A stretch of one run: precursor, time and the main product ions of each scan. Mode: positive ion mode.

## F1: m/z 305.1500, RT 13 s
70.0656 [33], 90.9769 [83], 106.9506 [590], 118.0865 [67], 122.9245 [999], 169.9858 [346], 191.0763 [178], 236.9066 [88]
237.0284 [202], 237.0688 [275], 255.0389 [102], 258.9290 [32], 265.0222 [132], 276.9384 [57], 283.0334 [41]

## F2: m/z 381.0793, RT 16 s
76.0220 [32], 154.9417 [28], 179.0479 [24], 181.9795 [92], 199.9899 [32], 256.0166 [30], 278.9517 [38], 282.9986 [25]
283.0280 [27], 283.9277 [139], 288.9826 [167], 306.9946 [185], 355.3523 [24], 381.0795 [999]

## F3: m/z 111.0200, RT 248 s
69.9343 [55], 70.9421 [74], 70.9582 [162], 87.0041 [95], 88.0044 [999], 88.9523 [31], 88.9686 [61], 89.0021 [273]
97.0096 [439], 98.0073 [92]

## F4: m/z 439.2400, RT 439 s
319.1943 [999], 320.1975 [139], 337.2047 [770], 338.2082 [88], 393.2318 [68]

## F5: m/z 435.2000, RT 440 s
112.9999 [444], 131.0004 [76], 140.9846 [90], 157.0162 [115], 167.0376 [59], 169.0262 [999], 170.0302 [91], 171.0325 [73]
185.0105 [83], 197.0462 [60], 203.0193 [61], 205.0518 [91], 229.0025 [68], 243.0171 [121], 245.0335 [75], 257.0323 [197]
297.0635 [75], 435.2025 [448]

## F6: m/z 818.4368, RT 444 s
62.9822 [155], 88.9975 [196], 162.9072 [109], 184.0732 [91], 323.1958 [59], 325.2114 [999], 326.2144 [103], 428.1609 [72]
818.4330 [49]

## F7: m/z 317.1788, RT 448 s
56.9653 [39], 95.0854 [30], 119.0856 [39], 120.0802 [28], 131.0858 [41], 145.8871 [39], 317.1786 [999]

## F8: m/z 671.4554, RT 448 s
317.1788 [999], 318.1827 [51], 319.1932 [286], 335.1898 [153], 335.3358 [36], 337.2049 [168], 393.2289 [54], 396.1044 [32]
497.7457 [33]

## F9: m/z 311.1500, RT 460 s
131.0002 [342], 140.9845 [89], 143.0003 [219], 145.0161 [82], 153.0211 [93], 157.0157 [175], 167.0367 [126], 170.9950 [259]
171.0317 [102], 174.9899 [500], 181.0524 [122], 185.0108 [503], 189.0056 [999], 195.0681 [92], 199.0262 [224], 203.0212 [356]
213.0421 [72], 309.1376 [82]

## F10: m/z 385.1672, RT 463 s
131.0001 [169], 140.9845 [387], 143.0002 [228], 155.0008 [140], 170.9953 [247], 174.9902 [490], 177.0218 [132], 185.0112 [205]
186.9911 [139], 189.0057 [999], 191.0006 [141], 199.0274 [129], 209.0119 [143], 211.0264 [176], 215.0210 [129], 223.0271 [187]
237.0429 [142], 385.1680 [797]

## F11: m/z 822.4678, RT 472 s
62.9821 [71], 88.9975 [204], 162.9068 [86], 327.2268 [999], 328.2300 [102], 428.1618 [35], 430.1756 [163], 444.1541 [67]
459.1784 [35], 822.4680 [107]

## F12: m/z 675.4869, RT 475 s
53.0290 [46], 76.9942 [50], 83.8914 [47], 184.0729 [56], 212.9754 [70], 215.2701 [67], 275.3235 [69], 304.8764 [60]
319.1937 [999], 319.2236 [59], 321.2108 [517], 337.2050 [812], 338.2112 [86], 339.2215 [822], 375.3774 [68], 395.2477 [104]
513.9736 [63]

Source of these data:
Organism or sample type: Mus musculus
Instrument: Q Exactive
Preparation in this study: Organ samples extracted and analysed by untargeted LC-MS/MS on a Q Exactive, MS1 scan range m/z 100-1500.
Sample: sex: female; material: trachea
Project: ABX 3D Mouse Plates 22-28
